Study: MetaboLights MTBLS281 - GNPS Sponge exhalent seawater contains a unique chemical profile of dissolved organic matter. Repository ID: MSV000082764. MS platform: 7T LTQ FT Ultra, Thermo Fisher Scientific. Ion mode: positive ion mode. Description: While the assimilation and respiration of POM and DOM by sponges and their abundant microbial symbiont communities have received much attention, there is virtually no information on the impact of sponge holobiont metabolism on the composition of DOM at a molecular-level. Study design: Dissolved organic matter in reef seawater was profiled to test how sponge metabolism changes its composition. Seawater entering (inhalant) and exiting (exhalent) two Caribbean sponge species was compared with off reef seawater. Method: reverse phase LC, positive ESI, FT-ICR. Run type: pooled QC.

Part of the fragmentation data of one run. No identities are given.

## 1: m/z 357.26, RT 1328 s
184.1267   11
188.0584   7
232.9584   34
245.0431   8
275.8680   18
288.1978   9
295.1208   14
296.1933   7
299.2817   14
300.3380   29
311.1951   47
312.1191   18
313.3195   47
314.2512   23
315.9980   23
329.0257   8
339.1094   96
339.9734   100

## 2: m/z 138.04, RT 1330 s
95.9792   100
96.8080   87
110.3821   14

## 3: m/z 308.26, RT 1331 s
130.1507   44
151.0087   4
163.0576   7
165.9815   5
178.9879   100
191.1939   3
237.2478   6
252.1137   6
253.2652   13
260.0541   6
262.8627   7
264.1451   13
272.0179   14
278.2485   8
281.1454   5
289.9791   27
290.7017   7
291.2948   20

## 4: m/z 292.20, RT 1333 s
219.1056   15
249.2867   22
250.1959   100
274.1789   5
275.2403   4

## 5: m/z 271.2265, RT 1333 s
100.0853   3
133.0343   2
148.0240   3
170.9087   6
187.1029   10
196.9383   6
200.1133   4
209.0897   6
213.1196   4
225.0327   17
228.1307   15
230.1213   5
235.2859   57
244.2637   4
253.1909   100
254.1614   3

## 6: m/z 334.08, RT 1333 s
127.1125   24
152.1167   21
173.0833   7
179.1667   4
196.0733   33
231.8333   6
235.2842   8
246.2160   68
264.1949   29
274.1577   60
275.1667   4
275.8076   36
292.1481   39
302.2135   17
305.1794   25
305.9506   31
316.3322   100

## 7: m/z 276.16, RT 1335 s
146.1532   27
151.1463   2
162.1184   2
188.0188   33
202.0297   100
203.2229   6
216.0639   8
216.9847   3
220.1326   97
229.1549   3
230.2110   4
232.0740   4
248.2026   4
258.2223   9
259.1411   4
261.2269   14

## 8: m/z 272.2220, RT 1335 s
89.8929   100
198.1587   3
212.0867   4
215.9147   4
229.2347   4
236.1339   21
242.1475   2
244.2384   3
254.2147   33
255.1400   9

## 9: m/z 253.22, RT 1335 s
81.0505   4
123.0981   5
129.0337   4
146.8946   3
151.0749   14
157.0513   5
171.2197   6
183.0471   17
190.1632   5
192.8183   3
195.1338   7
208.1926   11
225.0517   5
235.2067   100
236.2497   14
237.2397   6
238.2980   2

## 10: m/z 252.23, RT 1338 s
93.1300   5
138.1226   3
162.9533   4
163.9326   8
165.9065   19
169.9017   13
178.1063   8
191.1606   11
192.2438   9
192.9716   4
208.1438   15
210.0595   9
211.2184   7
217.0441   45
223.8185   7
234.2097   100
235.1949   29
237.2625   9

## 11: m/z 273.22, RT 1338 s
90.0592   72
91.0526   32
133.1567   10
185.2189   4
187.0353   4
189.2299   9
190.0322   39
211.2067   10
212.9042   9
214.2019   7
218.1200   6
227.9248   11
230.1103   6
230.8538   14
242.8526   12
249.1999   9
255.1155   100
256.1347   32

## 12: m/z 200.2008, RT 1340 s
72.0479   15
74.0099   12
84.0674   5
88.0029   100
89.0002   59
101.9057   30
102.9709   86
108.0182   5
115.9226   29
117.1065   12
122.0949   6
131.0679   5
137.9869   5
145.0732   16
160.0629   9
173.1998   35
183.1918   31
187.1992   12

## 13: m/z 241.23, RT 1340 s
92.9167   3
96.9870   27
97.9795   14
101.0847   9
124.8903   6
139.0833   4
164.1133   5
178.1771   15
181.0841   14
188.2058   15
196.2343   21
199.2193   6
212.2500   2
213.2267   100
223.2061   77
224.0706   35
226.1095   20

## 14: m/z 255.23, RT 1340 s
92.8811   2
113.1403   5
115.1299   2
138.8806   2
141.0240   3
162.9007   8
165.9654   3
169.1339   8
185.1857   5
186.9812   5
199.2443   23
203.1280   2
209.2498   11
214.1301   3
219.2162   23
223.0737   3
237.1811   100
238.2900   3

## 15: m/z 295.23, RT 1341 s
134.9027   10
149.0630   66
201.1840   15
220.8387   16
225.1586   10
226.7883   14
232.9497   10
236.0538   22
236.8331   20
240.8522   13
251.0856   13
254.0743   16
259.0601   12
260.0641   24
267.1486   14
268.1289   16
277.1817   100
278.1060   28

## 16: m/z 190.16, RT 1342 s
108.0401   29
119.9403   29
120.9167   8
130.0000   8
133.9915   97
141.8241   41
146.1667   9
146.9552   16
148.9646   100
161.9969   46
163.2014   29
168.9471   42
172.1448   96

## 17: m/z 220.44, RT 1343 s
121.9228   13
123.0640   23
133.0928   11
133.9414   13
135.8743   43
149.8407   19
162.0222   14
164.1612   12
165.1660   12
172.8632   8
175.8564   19
177.0126   32
178.8980   40
180.2011   15
192.0375   33
202.0840   100
203.0660   61
204.2256   31

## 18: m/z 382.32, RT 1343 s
194.1814   32
238.1470   31
244.1415   33
253.8431   41
265.0515   38
291.9765   25
301.1998   23
310.3416   70
319.1533   55
328.2331   40
336.2831   63
337.2492   60
338.2819   77
339.3192   24
346.1783   20
354.3887   34
364.2388   98
365.2065   100

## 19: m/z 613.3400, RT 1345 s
417.9580   10
437.0897   54
470.7891   27
486.4819   47
487.0320   47
507.2284   32
533.1683   22
538.5720   48
552.9167   4
570.2007   16
591.5118   100
595.2841   89

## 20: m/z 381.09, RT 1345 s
138.1144   6
157.0705   11
173.1711   11
196.2357   14
253.9247   18
262.2920   7
267.0995   20
270.9874   10
321.2108   9
324.7548   7
325.2617   17
334.1595   21
337.0573   12
343.1627   17
346.6859   23
352.1238   7
363.2044   100
366.9546   10

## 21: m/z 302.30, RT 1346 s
179.1544   20
185.0559   34
187.2376   22
190.0075   20
214.2290   53
216.1492   19
228.1106   18
242.2851   52
243.2350   20
247.2895   39
249.2388   20
256.2845   21
258.2277   83
259.2040   31
272.2816   35
284.2380   100
284.9893   36
300.3703   20

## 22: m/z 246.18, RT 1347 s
114.0404   18
120.1624   23
145.1726   45
186.2054   32
188.1635   15
190.0746   29
195.9712   10
200.2288   64
201.2371   24
203.0901   13
204.2094   80
210.1992   12
214.0690   32
215.0950   13
218.1601   39
228.2878   100
229.2035   12
231.1663   16

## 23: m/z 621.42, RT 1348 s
271.1144   14
285.3071   42
303.1637   21
325.1970   12
363.3290   18
377.2513   29
382.2994   18
385.1253   17
396.2879   19
493.3710   13
534.2410   42
549.2040   30
560.2590   23
564.2098   24
577.9930   100
580.4427   17
603.3240   47
603.9865   37

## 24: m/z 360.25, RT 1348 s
164.0721   19
191.0941   13
199.0730   8
203.1525   11
227.2437   10
235.1376   13
257.2785   25
267.1121   8
269.2265   11
299.1391   14
301.2860   10
301.9586   9
314.1635   16
315.2512   10
319.1122   11
332.1563   11
342.1873   18
343.3201   100

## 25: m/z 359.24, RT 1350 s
172.8239   28
207.2252   32
209.9094   33
218.9813   34
226.0544   48
245.7386   27
255.0957   36
289.3416   34
300.7433   39
313.9977   51
315.1391   39
316.1231   58
317.3882   65
318.0881   31
324.1230   61
340.6716   41
341.2274   100
342.3288   43

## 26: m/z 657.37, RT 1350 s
343.3790   20
411.4484   49
463.3790   83
479.0738   43
481.3665   90
529.2568   100
543.7877   34
548.7179   60
550.5299   49
572.0834   10
602.0000   6

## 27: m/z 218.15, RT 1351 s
95.1049   28
135.9618   13
147.1910   49
148.1357   100
160.0450   46
173.1572   18
174.1484   24
175.0322   14
176.0627   41
177.0128   30
186.0717   23
189.9604   36
200.0659   95
201.1515   27
203.2329   32

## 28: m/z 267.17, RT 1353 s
98.9477   22
154.9466   18
193.1995   3
207.0791   7
210.9207   100
221.0995   6
232.1808   2
235.2409   3
239.2942   6
249.1088   18
250.1879   5

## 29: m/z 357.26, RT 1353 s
131.8760   7
162.1107   12
179.1732   6
186.9302   13
217.1120   8
219.9002   12
230.2439   18
232.1197   9
242.2516   44
244.2191   7
256.0345   11
290.1156   13
308.2791   11
311.3487   17
312.2343   38
321.3254   9
322.3701   8
339.2351   100

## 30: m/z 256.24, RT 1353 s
144.1141   13
167.1577   5
172.1242   4
180.1087   8
186.1208   21
197.1194   5
200.1550   6
203.0192   9
210.1245   5
210.9736   18
213.1888   5
215.1108   7
220.1678   9
228.1191   16
237.1733   5
238.0829   100
239.1712   8
241.0815   9

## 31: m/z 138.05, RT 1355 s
95.9562   100
96.8778   20
109.9863   66
120.0268   78
121.1265   100

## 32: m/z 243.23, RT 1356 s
172.0028   8
179.1524   10
183.0006   7
186.0706   5
196.9923   15
198.0952   7
198.9271   6
199.9810   11
201.2211   9
202.1085   17
207.1534   7
211.0574   8
215.0898   17
224.0663   7
225.2318   100
226.2035   31
228.1975   15
228.9521   8

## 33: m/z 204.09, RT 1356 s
108.0099   6
125.9786   73
131.0597   8
134.0234   21
138.0902   33
146.0264   3
146.9533   4
148.0712   8
149.1239   2
150.1281   5
168.1427   34
172.0287   5
176.0779   12
186.0677   100
187.0854   34

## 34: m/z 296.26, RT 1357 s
107.0297   9
148.9461   12
151.8828   10
166.0274   10
168.1968   18
180.1170   15
221.0972   21
222.2400   20
224.1244   51
234.0778   32
237.0401   11
241.0464   8
249.9003   41
251.3010   27
269.2320   41
276.2855   15
278.0343   100
278.9730   27

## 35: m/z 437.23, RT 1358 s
241.9122   30
265.2404   33
281.0775   21
304.9999   38
306.2816   48
327.2370   44
336.3169   45
349.2603   33
360.1413   23
365.0514   30
368.8965   32
373.3023   25
377.8220   33
381.1357   43
393.4094   62
396.3781   61
419.2430   100
420.1509   42

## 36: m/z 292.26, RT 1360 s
114.1449   5
146.9791   3
156.0059   2
175.0636   6
204.2590   8
208.0930   3
219.1791   100
232.1223   3
237.1563   5
246.1248   7
248.1048   8
249.1423   5
251.2466   3
264.2976   6
274.2637   37
275.0206   8
277.2925   2
283.8381   4

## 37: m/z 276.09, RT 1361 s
146.1899   14
162.1718   11
191.2287   29
198.1563   15
202.0699   19
203.0569   17
206.2318   21
209.1630   12
213.1398   15
216.0679   36
220.0114   51
226.0674   10
229.1995   13
230.1591   19
234.1008   21
244.2951   16
257.1505   21
258.0173   100

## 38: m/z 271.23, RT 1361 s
105.0155   36
133.0682   16
138.0413   25
148.0450   24
178.1409   27
182.8728   22
197.1052   23
211.9677   22
218.0439   25
225.2064   43
226.2116   32
229.1536   16
230.2671   19
235.2508   100
239.2267   39
243.1313   44
253.0603   79
267.2661   39

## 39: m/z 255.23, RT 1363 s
157.1773   6
171.2140   12
185.1882   5
199.2208   5
209.0560   2
219.1558   28
237.1079   100

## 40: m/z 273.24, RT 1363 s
90.9711   21
149.0868   24
160.1332   23
175.1992   22
186.1663   28
202.1197   17
205.0987   24
206.2467   38
227.2344   40
229.1613   17
230.1126   22
230.9590   36
237.2807   33
245.1672   35
254.7632   37
255.2947   74
256.1630   100
265.2201   24

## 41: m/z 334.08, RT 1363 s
131.1701   8
164.1230   12
170.1352   11
175.1224   6
188.0890   7
194.9411   16
208.8756   6
233.0694   5
234.0115   20
263.2170   8
264.2505   5
288.1985   7
289.3244   7
298.1938   27
306.1341   23
315.1384   21
316.2892   100
317.2148   19

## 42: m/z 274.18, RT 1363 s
145.0248   10
147.1600   21
150.9659   15
152.0293   6
162.0638   15
164.1307   33
172.2040   13
174.1994   12
179.1449   17
202.1386   26
207.1963   7
215.2729   46
215.9754   40
230.2417   26
246.2648   29
255.2508   10
256.1929   100
257.1925   9

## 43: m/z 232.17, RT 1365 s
84.8659   13
112.9568   12
126.0487   12
135.0277   10
158.0708   24
160.9268   35
162.9286   19
163.9878   26
169.9456   10
182.0352   20
188.1834   28
189.1670   31
190.1232   100
191.2035   15
201.0024   31
204.0682   24
214.2707   89
217.1247   15

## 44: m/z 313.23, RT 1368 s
193.2003   5
197.0987   4
201.2360   9
211.9435   6
214.9330   5
232.0417   6
235.1841   5
239.1262   11
254.2061   7
267.2872   4
269.3235   5
271.2710   10
285.2337   15
294.8393   5
295.3469   10
296.1177   8
298.2245   4
313.2286   100

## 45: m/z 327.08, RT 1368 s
153.1320   26
187.2402   9
214.9941   80
228.1400   21
229.0802   56
232.9937   84
233.8615   10
242.2711   31
251.1924   25
253.2070   13
266.8492   10
268.2193   22
270.1888   11
282.1634   14
282.8552   25
291.0996   10
308.3354   23
309.1175   100

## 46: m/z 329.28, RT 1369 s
113.9611   32
130.0346   100
156.0206   81
199.9380   29
202.0445   5
216.2032   8
230.8414   5
241.1212   7
258.0420   11
269.1352   30
271.0343   9
284.2040   18
284.7644   5
287.1837   68
311.0762   47
312.0583   41
315.1566   6
319.6586   9

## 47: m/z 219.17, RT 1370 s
88.9628   2
108.9820   5
121.0004   10
121.8674   4
132.9494   4
135.0925   8
149.0558   3
159.1597   3
161.1328   3
163.1727   2
175.1355   12
176.0490   8
177.1169   7
191.1864   3
201.1696   25
202.0771   7
203.1648   100

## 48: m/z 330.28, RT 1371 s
114.0804   25
115.1069   52
130.0589   20
131.1080   29
156.0457   53
157.1323   74
162.0493   16
175.9926   12
255.0069   17
257.1559   13
286.2443   32
288.3004   100
299.0038   17
302.0936   36
303.3694   10
311.6859   31
312.2993   39
313.3717   9

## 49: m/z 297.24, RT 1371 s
151.0506   8
154.8510   7
174.0675   11
203.0690   6
215.1337   8
227.9659   5
237.2871   14
241.2434   5
250.9635   13
252.0267   11
254.1909   7
255.0899   9
261.0376   10
265.1241   7
267.2528   7
270.0872   13
279.1567   100
280.1874   21

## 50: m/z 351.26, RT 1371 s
180.0672   16
207.2537   5
214.0480   7
222.0473   45
223.1026   14
247.0344   5
255.1615   7
265.3035   20
277.2988   7
279.1602   10
293.0782   7
306.2278   9
308.2747   5
309.2551   100
323.1634   8
332.3177   6
333.1698   68
334.2321   13

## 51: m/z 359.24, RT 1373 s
116.1545   32
159.9846   23
164.0124   21
185.1543   62
214.8347   17
229.9636   16
251.2502   18
260.1326   31
277.1195   23
281.0797   18
286.2078   18
300.1347   32
313.2383   33
314.2361   38
315.3190   31
316.3295   16
340.2887   19
341.2443   100

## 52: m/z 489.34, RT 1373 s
217.1112   8
229.1277   5
252.9867   22
266.9499   5
285.1163   4
300.1031   20
348.1148   13
359.0353   7
367.1095   5
390.4026   24
402.3264   11
412.4133   14
443.3517   17
446.4081   31
458.0721   15
471.1223   100
472.0333   19
473.3351   18

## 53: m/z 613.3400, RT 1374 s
273.0403   18
501.4623   13
568.2045   8
570.3410   33
577.3977   46
595.1206   100
595.7500   4

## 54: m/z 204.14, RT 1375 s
119.9842   10
126.0346   48
127.0117   6
133.9456   20
138.1398   6
148.9703   11
161.0992   12
168.0034   43
172.1592   5
174.1127   6
175.0950   6
176.0093   33
182.0421   4
186.0764   77
187.1314   6
187.8511   9
189.1823   100

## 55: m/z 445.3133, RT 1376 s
208.2321   3
262.9225   2
272.8339   3
278.1591   2
312.0817   2
317.1937   3
344.9825   4
373.3151   2
381.2171   3
395.8895   4
399.0653   3
401.2921   2
402.2239   10
403.3739   2
418.4835   2
427.1544   18
429.2998   4
445.3093   100

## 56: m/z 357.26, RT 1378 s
181.1309   10
182.9494   17
221.0803   10
230.9813   12
259.1150   17
261.0017   11
265.1036   11
272.2816   26
272.9888   10
293.9813   17
295.3441   14
301.2920   18
311.3238   30
312.2104   28
327.3979   15
339.2322   100
340.2351   45
341.4039   10

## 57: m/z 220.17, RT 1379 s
108.1272   4
109.0758   7
113.9898   11
123.9695   10
139.0629   6
147.1391   11
149.1794   4
161.1544   7
164.1399   3
169.8666   8
178.1856   37
178.9977   8
188.2005   6
191.9183   10
202.0467   100
203.1928   39
203.9241   15
205.1193   3

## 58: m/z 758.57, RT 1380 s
319.0000   6
586.2811   20
630.9452   28
712.1665   23
722.3267   100
730.1654   58
740.2774   16
741.2197   99

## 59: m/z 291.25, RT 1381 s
131.0057   5
133.0671   54
150.9977   100
161.0883   5
164.0658   8
168.2044   9
175.9312   10
190.2312   9
191.2386   6
229.2599   12
230.1209   9
231.1891   9
234.2855   23
249.2957   18
260.0011   11
273.0945   59
274.0901   27
276.3073   12

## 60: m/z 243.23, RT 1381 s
108.0770   18
113.0840   7
113.8381   7
141.1106   7
160.9452   18
168.9352   17
183.1589   19
183.9126   12
185.1250   6
186.9789   10
188.0899   13
198.1386   19
199.0282   20
207.1798   12
211.0800   34
215.0888   16
225.2300   100
226.2372   20

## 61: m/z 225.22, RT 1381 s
109.1334   25
122.9643   4
139.1569   10
150.9317   10
152.0732   8
157.1780   6
165.9968   9
169.0581   3
181.0918   8
183.0659   8
184.1383   17
194.1308   13
197.0694   14
207.2336   100
208.1370   13

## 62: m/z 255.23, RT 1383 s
100.9179   4
130.0049   8
135.1004   5
170.9237   6
183.1549   6
194.9241   10
197.0854   5
209.1622   9
210.8700   6
214.2018   14
219.2221   22
223.2339   5
227.0592   5
227.7789   10
237.0013   100
237.9944   9
239.1634   5
241.0869   6

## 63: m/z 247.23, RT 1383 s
89.0252   20
106.8795   90
161.9030   11
178.8825   18
187.1095   30
188.1090   18
189.1825   29
190.2235   14
202.1497   22
204.2496   15
206.1714   18
214.9064   14
216.1847   12
218.8694   17
229.1904   100
230.2056   38
231.0382   11
232.1188   13

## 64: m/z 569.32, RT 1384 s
279.1980   3
372.9167   1
389.2411   14
402.3732   3
469.5334   2
476.2823   4
489.3481   11
501.4525   5
510.1631   4
523.1949   2
525.1799   6
533.1011   7
541.1387   2
551.1961   36
552.3070   5
554.2554   5
569.3212   100

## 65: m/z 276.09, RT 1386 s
137.0793   11
138.1676   11
164.1111   22
170.1173   11
175.9456   26
177.8287   10
188.0992   11
190.0200   15
206.1224   9
216.0398   26
217.1782   20
220.1187   13
232.1444   30
233.0669   15
245.2873   8
248.2801   28
258.2479   100
261.3097   15

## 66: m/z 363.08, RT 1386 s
163.1605   10
207.2461   11
227.0145   16
228.0070   11
240.1811   12
275.0822   11
281.1281   13
288.1730   12
301.9144   12
317.3485   21
319.0443   18
326.2474   10
330.1836   9
334.1479   11
344.1949   9
344.9825   100
346.1755   8
348.2356   8

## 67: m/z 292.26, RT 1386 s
155.1384   5
173.1611   5
194.1445   6
210.1955   2
218.2567   2
219.1692   100
222.1553   5
230.0698   3
232.0291   2
235.0964   11
246.0908   5
250.0760   8
274.0587   29

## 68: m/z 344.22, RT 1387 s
175.1114   13
212.9479   3
288.2330   24
306.3157   3
325.2295   8
326.2209   100
327.0341   2

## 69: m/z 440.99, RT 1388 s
134.1539   21
154.9140   14
262.1888   31
298.9125   13
307.0219   18
313.3539   20
315.2302   16
316.3884   26
336.2295   23
351.1768   20
365.4200   22
369.1922   58
377.3372   23
379.3316   24
383.3467   21
397.3217   23
422.3219   39
423.0923   100

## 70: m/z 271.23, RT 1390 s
123.1511   6
146.9818   15
161.1191   7
170.0542   5
173.1974   7
174.9473   7
187.1792   8
211.9852   22
214.0649   5
216.9198   9
226.0040   6
228.0809   7
229.2381   22
230.1180   11
235.2566   11
237.1169   9
243.1638   16
252.9851   100

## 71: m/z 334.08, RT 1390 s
170.1947   13
176.0952   17
177.0005   25
207.2406   20
216.9728   44
232.9484   13
236.0665   29
250.2827   19
261.3276   24
262.1494   34
274.8894   23
288.2042   70
298.2780   36
303.1868   26
306.1179   17
315.2588   89
316.0305   100
317.1242   30

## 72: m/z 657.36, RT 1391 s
291.0037   6
501.9859   6
525.2755   7
530.1428   15
544.9962   7
622.2526   6
626.0834   1
629.0543   3
639.1943   5
640.4135   8
657.3696   100

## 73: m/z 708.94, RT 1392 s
273.2096   13
374.2044   14
441.4861   39
461.2487   47
521.4961   100
538.1441   65
572.8657   44
581.0000   7
581.5028   48
648.4522   42
652.2083   24
681.5334   18

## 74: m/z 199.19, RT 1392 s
81.9206   21
98.9167   3
99.9928   39
108.1377   22
109.0833   3
111.0708   32
125.1650   41
142.9192   19
152.9167   4
157.0272   8
168.1412   100
168.9231   26
180.8507   61
